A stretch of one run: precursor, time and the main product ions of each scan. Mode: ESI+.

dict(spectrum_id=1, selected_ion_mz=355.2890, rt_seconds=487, peaks={355.2896: 79, 236.0389: 21, 234.0379: 59, 172.1184: 63, 140.1467: 100, 116.0564: 80, 109.1056: 20, 98.1013: 22, 95.0869: 32, 84.0859: 26})

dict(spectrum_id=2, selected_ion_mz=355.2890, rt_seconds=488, peaks={355.2921: 72, 236.0419: 32, 234.0470: 68, 172.1210: 37, 164.0128: 22, 148.9501: 35, 140.1487: 100, 116.0566: 75, 85.0124: 22, 77.0422: 20})

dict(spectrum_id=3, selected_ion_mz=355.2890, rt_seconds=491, peaks={236.0432: 36, 186.1405: 28, 172.1243: 35, 146.0112: 29, 115.0603: 25, 113.0827: 100, 85.0489: 49, 85.0136: 40, 83.0294: 24, 81.0744: 24})

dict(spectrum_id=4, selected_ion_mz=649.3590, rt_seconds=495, peaks={649.3599: 100, 545.2938: 4, 453.2326: 2, 413.1849: 3, 215.0941: 8, 199.0996: 7, 186.0918: 3, 156.0789: 7, 127.0393: 11, 111.0444: 12})

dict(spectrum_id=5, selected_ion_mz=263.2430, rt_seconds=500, peaks={109.1043: 18, 107.0900: 20, 105.0731: 25, 95.0894: 69, 93.0722: 41, 91.0575: 81, 81.0725: 100, 79.0575: 25, 77.0415: 20, 67.0564: 19})

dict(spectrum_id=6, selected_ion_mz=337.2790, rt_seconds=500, peaks={121.1028: 12, 119.0880: 14, 107.0881: 23, 95.0894: 100, 93.0729: 18, 91.0574: 20, 81.0724: 77, 79.0570: 17, 77.0406: 8, 67.0576: 8})

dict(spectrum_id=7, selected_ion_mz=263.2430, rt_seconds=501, peaks={147.1194: 16, 109.1061: 31, 105.0743: 30, 95.0883: 100, 93.0712: 37, 91.0577: 62, 81.0730: 76, 79.0579: 59, 77.0418: 31, 67.0571: 29})

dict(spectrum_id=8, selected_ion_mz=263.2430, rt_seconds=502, peaks={133.1048: 14, 109.1043: 14, 105.0741: 33, 95.0896: 86, 93.0717: 52, 91.0577: 47, 81.0727: 100, 79.0558: 44, 77.0429: 23, 67.0574: 46})

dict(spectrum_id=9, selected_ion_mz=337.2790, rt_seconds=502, peaks={109.1049: 42, 107.0915: 23, 97.0679: 17, 95.0888: 100, 93.0732: 34, 91.0571: 36, 81.0728: 58, 79.0572: 60, 77.0420: 22, 67.0577: 34})

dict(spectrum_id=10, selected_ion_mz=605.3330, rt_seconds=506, peaks={605.3327: 100, 501.2691: 6, 500.2638: 4, 485.2360: 7, 428.2160: 10, 413.1856: 6, 338.1671: 6, 171.0673: 5, 142.0648: 6, 112.0547: 9})

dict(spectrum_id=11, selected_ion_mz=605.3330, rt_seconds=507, peaks={605.3347: 100, 501.2789: 6, 500.2610: 7, 485.2370: 6, 428.2208: 10, 413.1870: 6, 409.1989: 11, 367.1685: 5, 142.0639: 11, 112.0536: 9})

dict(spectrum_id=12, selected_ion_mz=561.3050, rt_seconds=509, peaks={561.3048: 100, 457.2370: 6, 441.2086: 8, 428.2182: 39, 414.2019: 7, 413.1960: 29, 367.1801: 9, 365.1831: 12, 337.1668: 7, 250.1856: 4})

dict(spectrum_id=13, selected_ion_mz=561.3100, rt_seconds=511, peaks={561.3057: 100, 441.2093: 20, 429.2194: 16, 428.2153: 31, 414.2006: 16, 413.1918: 33, 367.1743: 32, 365.1752: 11, 337.1647: 9, 231.1666: 9})

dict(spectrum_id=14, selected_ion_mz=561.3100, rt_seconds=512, peaks={561.3148: 100, 457.2265: 38, 456.2393: 39, 442.2215: 19, 429.2302: 26, 428.2181: 60, 413.1943: 49, 367.1662: 39, 365.1759: 23, 337.1619: 38})

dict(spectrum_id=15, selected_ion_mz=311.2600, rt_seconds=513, peaks={210.8778: 9, 162.0999: 16, 161.1015: 100, 147.0915: 7, 146.0734: 66, 135.0478: 87, 107.0529: 9, 105.0733: 22, 91.0583: 16, 77.0431: 11})

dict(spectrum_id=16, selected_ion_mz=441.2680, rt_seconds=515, peaks={427.4415: 81, 373.2206: 53, 347.2744: 53, 340.0239: 50, 276.9820: 70, 274.9945: 41, 262.1458: 100, 248.1271: 44, 172.0576: 46, 128.9767: 46})

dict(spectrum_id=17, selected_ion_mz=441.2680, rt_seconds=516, peaks={346.4000: 18, 269.1049: 18, 232.0727: 27, 198.0239: 18, 189.1660: 24, 160.0848: 18, 142.9858: 18, 119.0920: 100, 88.0807: 43, 69.0747: 29})

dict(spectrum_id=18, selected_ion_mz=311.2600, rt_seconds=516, peaks={229.8832: 6, 217.8342: 5, 162.1047: 7, 161.0985: 100, 146.0744: 15, 135.0477: 83, 118.0829: 15, 105.0770: 10, 87.0497: 7, 77.0406: 14})

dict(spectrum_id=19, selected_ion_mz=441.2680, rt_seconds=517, peaks={383.0786: 43, 327.1591: 59, 323.1797: 74, 304.2099: 42, 193.1683: 36, 155.0966: 100, 154.0751: 51, 151.0337: 36, 95.0894: 88, 88.0795: 38})

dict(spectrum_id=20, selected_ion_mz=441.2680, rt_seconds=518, peaks={386.3144: 30, 386.1441: 39, 324.1859: 31, 244.2483: 30, 200.0408: 100, 132.0885: 28, 131.1706: 36, 123.1198: 28, 107.0881: 33, 95.0903: 27})

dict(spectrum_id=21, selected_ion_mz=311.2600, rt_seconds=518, peaks={210.8911: 8, 161.0992: 100, 146.0759: 7, 136.0536: 8, 135.0473: 100, 133.1049: 10, 118.0795: 11, 107.0533: 7, 91.0613: 7, 77.0423: 6})

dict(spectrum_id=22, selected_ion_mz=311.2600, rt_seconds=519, peaks={210.8855: 8, 162.1037: 18, 161.1001: 79, 146.0737: 25, 135.0477: 100, 118.0819: 16, 107.0508: 19, 105.0754: 13, 92.0275: 17, 77.0452: 8})

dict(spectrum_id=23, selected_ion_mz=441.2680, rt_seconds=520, peaks={433.8485: 45, 394.4603: 55, 385.3123: 52, 341.0246: 77, 226.0181: 83, 182.0132: 61, 131.0920: 100, 130.1690: 56, 109.1098: 42, 106.0697: 68})

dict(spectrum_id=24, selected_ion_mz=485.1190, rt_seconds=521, peaks={485.1183: 100, 441.1098: 10, 383.1634: 3, 285.0489: 5, 276.9880: 3, 242.0827: 4, 220.1870: 9, 219.1801: 6, 213.1511: 3, 165.0322: 3})

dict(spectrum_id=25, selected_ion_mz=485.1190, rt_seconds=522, peaks={485.1193: 100, 471.8715: 2, 406.8595: 2, 383.1634: 2, 336.3402: 2, 282.0361: 2, 232.1088: 2, 219.1776: 6, 210.0254: 2, 207.0520: 2})

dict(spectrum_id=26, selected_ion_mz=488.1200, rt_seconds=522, peaks={488.1187: 100, 477.8162: 31, 229.0321: 42, 220.1971: 28, 220.1826: 38, 219.1840: 19, 177.1294: 38, 153.0733: 21, 133.1100: 22, 132.0491: 20})

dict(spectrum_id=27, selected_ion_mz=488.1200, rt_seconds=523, peaks={488.1155: 100, 253.0120: 12, 227.9713: 15, 203.1511: 22, 175.0826: 12, 166.1176: 14, 150.9740: 13, 149.1354: 12, 133.1037: 12, 132.0569: 11})

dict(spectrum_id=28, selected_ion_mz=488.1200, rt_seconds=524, peaks={449.2955: 22, 386.3873: 22, 327.8098: 22, 288.1145: 44, 253.1642: 22, 219.1804: 26, 211.1150: 21, 130.9211: 21, 130.0268: 100, 119.0942: 21})

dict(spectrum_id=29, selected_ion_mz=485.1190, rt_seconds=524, peaks={485.1214: 100, 426.2838: 4, 401.2801: 2, 268.1570: 3, 263.0602: 4, 262.2298: 2, 227.2130: 4, 209.0421: 3, 150.0585: 2, 143.0908: 3})

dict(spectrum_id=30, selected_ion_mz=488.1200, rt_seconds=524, peaks={430.3398: 51, 419.3004: 29, 363.0588: 42, 265.0651: 100, 251.1803: 52, 220.1753: 38, 219.1851: 28, 191.0334: 33, 149.0500: 51, 81.0750: 48})

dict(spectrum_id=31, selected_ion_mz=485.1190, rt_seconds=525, peaks={485.1169: 100, 478.7835: 5, 445.8249: 5, 304.0154: 6, 297.1518: 3, 284.1801: 8, 241.1343: 5, 206.7894: 4, 184.1244: 3, 176.1212: 3})

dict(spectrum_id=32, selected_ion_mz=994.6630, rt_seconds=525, peaks={554.3879: 43, 441.2944: 100, 423.2885: 36, 328.2197: 69, 328.1893: 41, 310.2080: 74, 227.1797: 49, 201.1334: 38, 199.1867: 41, 86.0983: 47})

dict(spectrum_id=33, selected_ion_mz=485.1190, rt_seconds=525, peaks={444.5031: 42, 416.1818: 29, 287.1542: 68, 247.0957: 29, 179.0743: 43, 145.0007: 26, 116.9092: 24, 91.0560: 55, 86.1013: 100, 84.0436: 24})

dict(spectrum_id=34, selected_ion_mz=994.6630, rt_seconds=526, peaks={554.3757: 45, 441.2864: 100, 423.2898: 58, 342.2107: 41, 328.2180: 97, 328.1881: 46, 310.2094: 87, 227.1805: 95, 199.1852: 47, 86.0993: 53})

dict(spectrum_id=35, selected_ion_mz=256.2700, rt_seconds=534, peaks={256.2676: 100, 161.1448: 15, 158.1606: 4, 144.1505: 6, 143.0917: 5, 132.1298: 4, 121.1105: 7, 116.1135: 16, 107.0916: 8, 102.0951: 21})

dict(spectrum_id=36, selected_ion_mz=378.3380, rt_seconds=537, peaks={172.1190: 12, 159.1214: 22, 158.1088: 14, 157.1039: 100, 143.0831: 18, 142.0798: 24, 141.0769: 9, 128.0631: 23, 93.0730: 15, 91.0564: 11})

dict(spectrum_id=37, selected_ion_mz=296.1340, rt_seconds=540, peaks={267.0976: 24, 256.2658: 14, 253.0757: 16, 252.0720: 100, 226.0582: 18, 225.0625: 26, 224.0763: 22, 210.0927: 13, 197.0641: 22, 105.0355: 20})

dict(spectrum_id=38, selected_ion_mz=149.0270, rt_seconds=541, peaks={126.0444: 42, 123.0285: 20, 122.1016: 21, 109.0082: 85, 107.9971: 21, 102.0498: 52, 98.9599: 100, 98.0176: 21, 95.0883: 22, 76.0336: 25})

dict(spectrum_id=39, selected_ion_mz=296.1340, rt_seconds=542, peaks={296.1347: 26, 267.0929: 19, 266.0864: 16, 252.0710: 100, 226.0576: 23, 225.0601: 39, 224.0765: 19, 197.0634: 34, 141.0732: 23, 115.0575: 16})

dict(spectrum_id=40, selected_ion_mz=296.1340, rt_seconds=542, peaks={296.1345: 21, 267.0956: 26, 266.0876: 13, 252.0720: 100, 226.0571: 19, 225.0598: 41, 224.0749: 22, 197.0637: 25, 141.0735: 15, 115.0587: 21})

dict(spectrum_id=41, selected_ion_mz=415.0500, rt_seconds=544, peaks={172.1196: 20, 116.0563: 100, 88.0245: 32})

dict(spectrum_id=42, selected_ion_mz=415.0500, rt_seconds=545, peaks={172.1202: 18, 116.0562: 100, 88.0248: 29})

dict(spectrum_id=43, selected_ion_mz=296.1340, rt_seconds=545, peaks={267.0923: 28, 266.0857: 17, 252.0706: 100, 226.0575: 16, 225.0572: 52, 224.0742: 20, 198.0615: 23, 197.0635: 22, 152.0682: 20, 141.0737: 26})

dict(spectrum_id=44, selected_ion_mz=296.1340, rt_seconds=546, peaks={267.0878: 33, 266.0872: 24, 253.0728: 24, 252.0703: 100, 225.0629: 66, 224.0747: 29, 211.0728: 35, 197.0633: 32, 141.0756: 29, 105.0369: 24})

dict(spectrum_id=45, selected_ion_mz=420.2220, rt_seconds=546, peaks={288.1030: 7, 265.0236: 12, 155.0400: 7, 135.1259: 7, 119.0539: 6, 118.0506: 25, 117.0591: 12, 116.0565: 100, 88.0244: 48, 77.0448: 7})

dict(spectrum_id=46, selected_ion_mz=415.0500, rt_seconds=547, peaks={172.1198: 16, 117.0589: 5, 116.0561: 100, 88.0245: 30})

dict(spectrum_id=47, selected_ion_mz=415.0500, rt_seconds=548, peaks={172.1187: 17, 117.0582: 4, 116.0560: 100, 88.0245: 30})

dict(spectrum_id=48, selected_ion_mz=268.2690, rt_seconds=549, peaks={268.2693: 100, 156.1414: 5, 140.1136: 4, 86.0998: 83})

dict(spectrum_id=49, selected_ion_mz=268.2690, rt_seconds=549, peaks={268.2693: 100, 140.1125: 5, 87.1014: 5, 86.0999: 79, 84.0838: 4})

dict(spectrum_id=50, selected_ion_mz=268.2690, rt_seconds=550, peaks={268.2696: 100, 191.9986: 3, 142.1277: 3, 140.1117: 6, 87.1036: 5, 86.0993: 80, 84.0838: 3})

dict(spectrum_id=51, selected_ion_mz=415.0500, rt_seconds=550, peaks={172.1207: 17, 117.0586: 6, 116.0561: 100, 88.0245: 30})

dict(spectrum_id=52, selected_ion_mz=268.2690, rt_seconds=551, peaks={268.2687: 100, 156.1453: 4, 109.1013: 3, 87.1014: 6, 86.0998: 73, 84.0835: 6})

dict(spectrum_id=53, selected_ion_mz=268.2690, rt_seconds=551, peaks={268.2675: 100, 170.1542: 8, 95.0887: 4, 87.1037: 6, 86.0996: 81, 84.0843: 11, 84.0503: 4})

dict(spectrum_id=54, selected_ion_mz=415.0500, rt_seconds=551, peaks={172.1184: 24, 117.0602: 4, 116.0559: 100, 88.0246: 31})

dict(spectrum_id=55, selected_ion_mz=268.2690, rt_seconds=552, peaks={268.2687: 100, 156.1421: 6, 148.0921: 7, 112.1203: 6, 112.0698: 6, 87.1043: 6, 86.0995: 74, 74.0589: 3, 69.0725: 7})

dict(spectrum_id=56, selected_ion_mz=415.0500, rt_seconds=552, peaks={172.1198: 16, 128.1495: 4, 117.0604: 5, 116.0556: 100, 88.0245: 22})

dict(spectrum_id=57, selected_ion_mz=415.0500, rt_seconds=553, peaks={172.1208: 17, 116.0553: 100, 88.0246: 29})

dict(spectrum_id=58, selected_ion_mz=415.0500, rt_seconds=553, peaks={211.9642: 5, 172.1208: 17, 116.0550: 100, 88.0246: 23})

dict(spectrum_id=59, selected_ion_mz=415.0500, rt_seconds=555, peaks={172.1173: 29, 117.0566: 7, 116.0561: 100, 88.0249: 25})

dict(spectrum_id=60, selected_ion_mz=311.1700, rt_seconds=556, peaks={162.1034: 11, 161.0996: 100, 146.0759: 21, 136.0504: 4, 135.0476: 60, 133.1051: 5, 118.0806: 13})

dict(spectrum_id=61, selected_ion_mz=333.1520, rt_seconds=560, peaks={225.0485: 33, 209.0178: 9, 207.0372: 100, 192.0023: 6, 191.0074: 61, 188.9864: 5, 165.8564: 6, 110.1031: 10, 91.0555: 18, 73.0508: 5})

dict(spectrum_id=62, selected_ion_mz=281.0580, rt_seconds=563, peaks={111.0847: 23, 107.0888: 31, 97.1049: 42, 97.0680: 30, 95.0893: 40, 93.0722: 68, 83.0885: 100, 81.0728: 42, 79.0575: 42, 69.0732: 49})

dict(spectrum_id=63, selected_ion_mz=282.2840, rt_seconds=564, peaks={107.0890: 53, 97.1046: 53, 97.0674: 46, 95.0879: 57, 93.0729: 75, 91.0569: 36, 83.0887: 100, 81.0727: 77, 79.0568: 55, 69.0728: 71})

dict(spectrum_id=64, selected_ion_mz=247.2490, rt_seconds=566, peaks={177.0725: 8, 149.9094: 12, 135.1179: 6, 124.0904: 100, 121.1046: 7, 94.0758: 12, 93.0723: 27, 91.0558: 22, 79.0559: 11, 77.0409: 6})

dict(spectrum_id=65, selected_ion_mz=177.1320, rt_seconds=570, peaks={133.1073: 19, 122.0774: 27, 119.0890: 97, 117.0733: 36, 115.0588: 31, 107.0535: 23, 105.0729: 57, 103.0571: 23, 91.0574: 100, 77.0413: 22})

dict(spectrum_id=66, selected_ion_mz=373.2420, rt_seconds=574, peaks={373.2369: 100, 249.1717: 36, 235.1517: 41, 207.1161: 23, 195.1242: 18, 194.1127: 27, 193.1077: 17, 180.0955: 30, 179.0905: 17, 142.0856: 21})

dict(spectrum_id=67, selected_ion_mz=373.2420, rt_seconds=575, peaks={373.2432: 100, 249.1718: 18, 235.1583: 20, 229.1255: 20, 221.1422: 10, 209.1351: 11, 195.1237: 13, 194.1132: 15, 157.1047: 14, 91.0558: 19})

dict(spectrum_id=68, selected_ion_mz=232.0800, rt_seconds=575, peaks={232.0812: 12, 204.0839: 25, 203.0779: 71, 202.0696: 10, 177.0714: 42, 176.0663: 100, 175.0577: 6, 152.0619: 5, 151.0580: 40, 150.0500: 6})

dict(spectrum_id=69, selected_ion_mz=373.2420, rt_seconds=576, peaks={373.2421: 100, 236.1613: 9, 235.1486: 27, 229.1252: 12, 221.1368: 7, 193.1110: 7, 165.0739: 9, 157.1041: 8, 119.0854: 9, 91.0570: 10})

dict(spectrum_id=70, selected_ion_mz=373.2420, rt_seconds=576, peaks={373.2400: 100, 250.1811: 14, 249.1673: 18, 235.1603: 11, 229.1255: 13, 223.1526: 11, 209.1387: 8, 193.1101: 6, 129.0727: 5, 91.0560: 20})

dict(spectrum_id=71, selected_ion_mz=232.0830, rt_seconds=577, peaks={232.0803: 14, 204.0835: 31, 203.0773: 70, 202.0693: 16, 177.0703: 48, 176.0658: 100, 175.0572: 7, 152.0632: 8, 151.0580: 43, 150.0497: 9})

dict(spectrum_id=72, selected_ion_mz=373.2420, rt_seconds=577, peaks={373.2413: 100, 251.1808: 10, 233.1344: 10, 231.8575: 22, 229.1256: 14, 211.1479: 18, 209.1350: 9, 208.1259: 14, 92.0636: 10, 91.0561: 18})

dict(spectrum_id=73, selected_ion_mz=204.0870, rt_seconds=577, peaks={204.0845: 66, 202.0689: 30, 201.0626: 14, 178.0761: 18, 177.0685: 55, 176.0656: 100, 175.0584: 17, 152.0636: 13, 151.0579: 34, 150.0504: 13})

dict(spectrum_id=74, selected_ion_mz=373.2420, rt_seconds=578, peaks={373.2440: 100, 236.1572: 12, 230.1281: 7, 229.1229: 15, 195.1248: 7, 193.1047: 7, 179.0910: 7, 157.1005: 11, 106.0910: 6, 91.0567: 32})

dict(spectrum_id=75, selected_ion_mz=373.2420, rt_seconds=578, peaks={373.2406: 100, 250.1685: 4, 249.1610: 5, 229.1221: 5, 220.1396: 3, 195.1142: 3, 179.0890: 4, 118.1385: 8, 106.0895: 14, 91.0572: 20})

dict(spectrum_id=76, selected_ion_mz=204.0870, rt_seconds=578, peaks={204.0849: 70, 202.0692: 31, 201.0616: 15, 178.0778: 16, 177.0689: 53, 176.0658: 100, 175.0581: 16, 152.0648: 14, 151.0578: 37, 150.0503: 14})

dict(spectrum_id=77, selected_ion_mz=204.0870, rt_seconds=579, peaks={204.0845: 64, 202.0699: 31, 201.0626: 14, 178.0801: 14, 177.0693: 56, 176.0654: 100, 175.0587: 14, 152.0650: 12, 151.0578: 36, 150.0499: 13})

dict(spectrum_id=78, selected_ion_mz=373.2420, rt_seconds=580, peaks={373.2430: 100, 251.9700: 3, 240.1022: 1, 229.1267: 10, 199.0637: 4, 174.0643: 2, 165.0194: 2, 106.0915: 11, 91.0574: 12, 88.0780: 3})

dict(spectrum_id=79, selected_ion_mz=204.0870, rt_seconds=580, peaks={204.0845: 67, 202.0692: 33, 201.0615: 17, 178.0761: 12, 177.0685: 50, 176.0660: 100, 175.0565: 16, 152.0640: 10, 151.0575: 28, 150.0500: 15})

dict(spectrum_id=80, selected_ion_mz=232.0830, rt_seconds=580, peaks={232.0821: 11, 204.0842: 28, 203.0778: 70, 202.0700: 11, 201.0616: 5, 178.0760: 6, 177.0711: 45, 176.0661: 100, 152.0636: 6, 151.0580: 37})

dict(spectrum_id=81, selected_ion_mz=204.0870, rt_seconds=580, peaks={204.0856: 81, 202.0692: 32, 201.0598: 13, 178.0810: 9, 177.0704: 66, 176.0660: 100, 175.0571: 25, 152.0646: 23, 151.0570: 44, 150.0524: 15})

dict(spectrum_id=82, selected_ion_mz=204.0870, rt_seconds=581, peaks={204.0833: 78, 202.0697: 29, 201.0612: 17, 178.0801: 14, 177.0678: 58, 176.0656: 100, 175.0580: 21, 152.0645: 17, 151.0583: 36, 150.0505: 11})

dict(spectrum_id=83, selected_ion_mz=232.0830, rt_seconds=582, peaks={232.0828: 13, 204.0844: 33, 203.0776: 77, 202.0706: 11, 177.0725: 44, 176.0665: 100, 152.0606: 9, 151.0577: 37, 150.0517: 7, 126.0371: 7})

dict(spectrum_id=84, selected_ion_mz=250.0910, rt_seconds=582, peaks={232.0766: 13, 205.0879: 8, 204.0836: 49, 203.0778: 100, 178.0806: 19, 177.0719: 47, 176.0658: 91, 151.0581: 23, 105.0367: 11, 77.0413: 9})

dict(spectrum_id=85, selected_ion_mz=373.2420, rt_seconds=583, peaks={373.2406: 100, 252.9753: 11, 252.1651: 7, 251.2200: 6, 233.7349: 6, 226.2572: 7, 219.1199: 6, 200.0779: 5, 188.1431: 8, 157.0703: 6})

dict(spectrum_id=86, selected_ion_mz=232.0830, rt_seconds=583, peaks={232.0813: 18, 204.0830: 24, 203.0786: 73, 202.0696: 15, 178.0770: 7, 177.0722: 39, 176.0666: 100, 152.0633: 7, 151.0564: 31, 77.0412: 8})

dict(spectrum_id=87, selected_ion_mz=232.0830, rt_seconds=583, peaks={232.0818: 15, 204.0849: 14, 203.0777: 52, 202.0661: 10, 178.0803: 10, 177.0708: 39, 176.0662: 100, 175.0589: 9, 151.0560: 35, 150.0507: 10})

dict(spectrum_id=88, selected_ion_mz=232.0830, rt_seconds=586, peaks={232.0824: 11, 204.0859: 12, 203.0786: 42, 202.0666: 8, 177.0761: 26, 177.0596: 10, 176.0674: 100, 152.0643: 10, 151.8632: 9, 151.0587: 43})

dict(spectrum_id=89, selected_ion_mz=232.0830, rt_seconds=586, peaks={232.0831: 11, 204.0876: 15, 203.0797: 49, 201.0554: 7, 178.0829: 5, 177.0741: 49, 176.0673: 100, 151.0570: 40, 105.0360: 10, 77.0404: 8})

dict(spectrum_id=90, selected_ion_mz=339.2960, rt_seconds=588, peaks={121.1039: 35, 107.0874: 29, 97.1047: 51, 95.0894: 100, 93.0733: 96, 91.0588: 60, 83.0889: 34, 81.0732: 34, 79.0587: 26, 67.0571: 25})

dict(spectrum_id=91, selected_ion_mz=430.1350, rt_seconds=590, peaks={265.2090: 9, 219.1813: 100, 203.1501: 36, 131.0901: 6, 117.0753: 5, 117.0586: 7, 116.0553: 26, 111.0491: 6, 93.0734: 8, 88.0224: 8})

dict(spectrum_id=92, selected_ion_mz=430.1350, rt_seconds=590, peaks={220.1827: 23, 219.1797: 100, 203.1435: 37, 187.1151: 12, 155.0784: 8, 138.9860: 18, 137.9826: 11, 120.9761: 12, 116.0546: 37, 88.0248: 44})

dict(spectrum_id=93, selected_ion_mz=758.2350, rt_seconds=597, peaks={498.3892: 19, 496.3684: 21, 341.0249: 40, 326.9734: 20, 282.0578: 22, 281.0562: 100, 236.1535: 71, 221.0894: 22, 149.0487: 27, 147.0687: 32})

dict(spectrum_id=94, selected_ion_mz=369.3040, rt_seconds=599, peaks={369.3029: 100, 287.1753: 8, 203.1062: 8, 200.0728: 11, 178.1185: 7, 160.0729: 14, 143.0755: 14, 135.0457: 8, 119.0916: 12, 95.0776: 13})

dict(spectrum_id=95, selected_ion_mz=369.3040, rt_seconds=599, peaks={369.3000: 100, 324.3278: 18, 268.0075: 30, 248.9904: 7, 224.2044: 8, 187.0383: 7, 152.1162: 6, 139.9070: 5, 106.9148: 6, 105.0685: 10})

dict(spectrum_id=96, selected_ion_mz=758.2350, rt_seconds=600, peaks={498.3820: 19, 496.3705: 23, 341.0222: 46, 326.9713: 24, 282.0590: 18, 281.0559: 100, 236.1539: 60, 221.0883: 22, 149.0480: 24, 147.0705: 33})

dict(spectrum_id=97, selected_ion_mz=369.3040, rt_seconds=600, peaks={369.3034: 100, 324.3283: 9, 276.9008: 4, 267.0017: 6, 166.0627: 4, 158.0971: 4, 150.0506: 8, 143.0727: 6, 130.9985: 6, 127.0708: 11})

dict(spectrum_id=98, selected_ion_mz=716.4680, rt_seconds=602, peaks={716.4670: 100, 604.5029: 1, 468.2795: 1, 465.5590: 1, 415.0404: 1, 386.2555: 1, 222.1372: 1})

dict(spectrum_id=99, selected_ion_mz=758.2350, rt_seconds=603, peaks={498.3887: 24, 496.3696: 29, 341.0253: 42, 282.0580: 22, 281.0565: 100, 236.1533: 68, 221.0885: 35, 207.0364: 18, 149.0489: 26, 147.0696: 34})

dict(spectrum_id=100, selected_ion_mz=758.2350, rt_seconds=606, peaks={498.3877: 16, 341.0250: 39, 326.9655: 21, 282.0615: 16, 281.0567: 100, 236.1549: 42, 221.0896: 21, 207.0362: 14, 149.0491: 21, 147.0693: 31})

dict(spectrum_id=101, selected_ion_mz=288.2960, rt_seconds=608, peaks={270.2870: 24, 234.9171: 7, 213.0861: 7, 152.0704: 7, 138.9503: 8, 106.0897: 31, 98.1033: 9, 88.9534: 7, 88.0785: 100, 71.0873: 10})

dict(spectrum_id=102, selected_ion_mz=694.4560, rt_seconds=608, peaks={694.4544: 100, 604.3535: 1, 600.1589: 1, 525.1625: 1, 341.3254: 1, 287.1460: 1, 225.1208: 1})

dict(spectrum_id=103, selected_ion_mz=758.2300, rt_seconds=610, peaks={498.3882: 17, 341.0257: 41, 326.9704: 17, 282.0574: 16, 281.0573: 100, 267.0056: 11, 236.1530: 34, 221.0900: 30, 149.0489: 21, 147.0696: 34})

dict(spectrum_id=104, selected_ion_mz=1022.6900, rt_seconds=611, peaks={469.3348: 69, 441.2788: 72, 356.2498: 90, 342.2079: 47, 338.2381: 91, 328.1926: 61, 227.1806: 100, 201.1286: 49, 199.1841: 55, 86.0994: 48})

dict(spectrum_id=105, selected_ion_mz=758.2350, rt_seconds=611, peaks={498.3872: 14, 341.0268: 47, 326.9713: 21, 282.0580: 25, 281.0573: 100, 236.1552: 35, 221.0901: 30, 207.0386: 13, 149.0490: 14, 147.0695: 29})

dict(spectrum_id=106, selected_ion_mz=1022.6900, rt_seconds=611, peaks={685.4567: 44, 469.3329: 66, 451.3227: 58, 441.2776: 76, 356.2474: 82, 338.2372: 100, 328.1914: 58, 227.1804: 79, 201.1274: 46, 199.1839: 51})

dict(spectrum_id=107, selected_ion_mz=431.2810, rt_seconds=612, peaks={431.2841: 100, 403.1604: 5, 328.9701: 6, 287.1681: 12, 218.1933: 6, 205.1031: 4, 130.1154: 8, 130.0838: 4, 130.0492: 11, 73.0496: 6})

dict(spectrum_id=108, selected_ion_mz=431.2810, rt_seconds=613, peaks={431.2831: 100, 388.2888: 8, 346.0420: 5, 326.9742: 6, 288.1711: 14, 287.1689: 22, 221.0986: 6, 138.9919: 8, 91.0592: 5, 73.0328: 5})

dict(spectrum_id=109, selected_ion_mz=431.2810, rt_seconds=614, peaks={431.2836: 100, 370.1847: 2, 288.1660: 6, 287.1669: 21, 207.1121: 3, 135.1118: 2, 134.1012: 2, 120.9852: 2, 91.0580: 3, 85.1037: 2})

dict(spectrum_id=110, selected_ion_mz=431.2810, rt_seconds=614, peaks={431.2831: 100, 328.9608: 1, 326.9751: 3, 288.1604: 4, 287.2415: 2, 287.1701: 28, 254.9734: 2, 138.9910: 4, 120.9820: 3, 91.0589: 2})

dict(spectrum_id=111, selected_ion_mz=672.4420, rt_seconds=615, peaks={672.4414: 100, 594.7383: 1, 379.8510: 1, 314.3164: 1, 281.1949: 1, 270.1283: 1, 224.9645: 1, 164.9208: 1, 147.1079: 1, 105.0766: 1})

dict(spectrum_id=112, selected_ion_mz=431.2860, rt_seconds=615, peaks={431.2847: 100, 288.1724: 7, 287.1675: 33})

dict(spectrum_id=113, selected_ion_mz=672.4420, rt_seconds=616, peaks={672.4418: 100, 657.4119: 1, 607.6067: 1, 596.7425: 1, 557.5264: 1, 539.0208: 1, 386.1883: 1, 199.0772: 1, 125.0586: 1, 95.0989: 1})

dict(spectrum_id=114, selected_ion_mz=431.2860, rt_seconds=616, peaks={431.2823: 100, 288.1702: 4, 287.1660: 33, 229.1252: 1})

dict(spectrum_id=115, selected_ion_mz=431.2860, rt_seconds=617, peaks={431.2845: 100, 288.1713: 4, 287.1687: 42, 229.1234: 2, 91.0584: 3})

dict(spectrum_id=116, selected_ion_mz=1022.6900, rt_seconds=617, peaks={685.4563: 43, 469.3351: 99, 451.3209: 42, 441.2787: 64, 356.2472: 95, 338.2392: 95, 328.1897: 67, 229.1223: 52, 227.1810: 100, 199.1826: 75})

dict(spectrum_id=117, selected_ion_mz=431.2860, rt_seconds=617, peaks={431.2819: 100, 288.1691: 6, 287.1664: 40, 229.1231: 2})

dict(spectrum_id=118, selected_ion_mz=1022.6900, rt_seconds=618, peaks={582.4182: 40, 469.3342: 78, 451.3209: 52, 441.2813: 100, 356.2487: 93, 338.2371: 96, 328.1927: 54, 227.1788: 72, 199.1870: 53, 86.0987: 44})

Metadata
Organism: Bacillus velezensis and Gaeumannomyces graminis
Mass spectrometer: Xevo G2 Q-Tof
Preparation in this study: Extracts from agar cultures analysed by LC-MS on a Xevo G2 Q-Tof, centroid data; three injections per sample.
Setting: co-culture zone, pathogen side
Treatment: co-culture with G. graminis
Title: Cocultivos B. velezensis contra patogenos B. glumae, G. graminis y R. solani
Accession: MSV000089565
